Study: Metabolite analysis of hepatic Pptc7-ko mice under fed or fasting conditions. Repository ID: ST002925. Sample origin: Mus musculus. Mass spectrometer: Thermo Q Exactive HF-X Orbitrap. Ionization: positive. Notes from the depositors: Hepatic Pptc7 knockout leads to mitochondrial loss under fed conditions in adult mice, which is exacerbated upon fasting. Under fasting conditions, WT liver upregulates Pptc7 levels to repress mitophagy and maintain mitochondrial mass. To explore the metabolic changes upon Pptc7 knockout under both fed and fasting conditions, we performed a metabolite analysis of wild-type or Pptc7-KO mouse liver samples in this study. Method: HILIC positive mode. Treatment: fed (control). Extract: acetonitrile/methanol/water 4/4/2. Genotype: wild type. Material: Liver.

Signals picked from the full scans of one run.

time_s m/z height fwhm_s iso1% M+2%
374 748.5260 6.7e5 22 - -
375 175.1883 3.5e5 17 - -
375 535.3227 3.3e5 6 - -
376 184.0635 5.3e5 18 - -
378 112.0870 1.6e6 4 - -
378 171.1489 1.6e6 27 - -
379 346.3308 3.5e6 18 24 -
379 104.1072 1.8e6 5 - -
381 104.1072 1.9e6 2 6 -
381 194.1536 1.1e6 17 16 -
381 138.1024 6.8e5 66 - -
381 144.0765 3.3e5 28 - -
382 289.2562 7.8e5 45 - -
382 216.0661 3.9e5 59 - -
383 74.0969 1.4e6 8 - -
383 202.3662 3.4e5 11 - -
384 102.0916 2.0e6 30 - -
384 307.1468 1.8e6 17 19 -
384 812.5177 1.6e6 17 41 -
384 112.0870 1.6e6 4 - -
384 649.5178 8.1e5 15 - -
384 724.5270 8.0e5 22 46 -
384 540.2833 3.8e5 17 - -
385 432.3827 7.5e5 21 - -
386 74.0970 1.3e6 36 - -
387 448.4138 4.3e5 14 - -
387 650.5215 4.3e5 19 - -
387 614.4829 4.1e5 78 - -
387 332.3153 8.3e5 15 22 -
389 104.1072 1.9e6 9 - -
389 112.0870 1.5e6 6 - -
389 270.2421 1.4e6 129 - -
389 111.0918 1.4e6 45 - -
389 204.1867 5.8e5 21 - -
390 188.1641 1.5e6 20 - -
390 814.5333 1.1e6 17 44 21
390 652.5369 3.6e5 12 - -
390 810.5014 3.2e5 23 - -
390 132.0476 1.6e6 9 - -
390 281.1379 3.3e5 17 - -
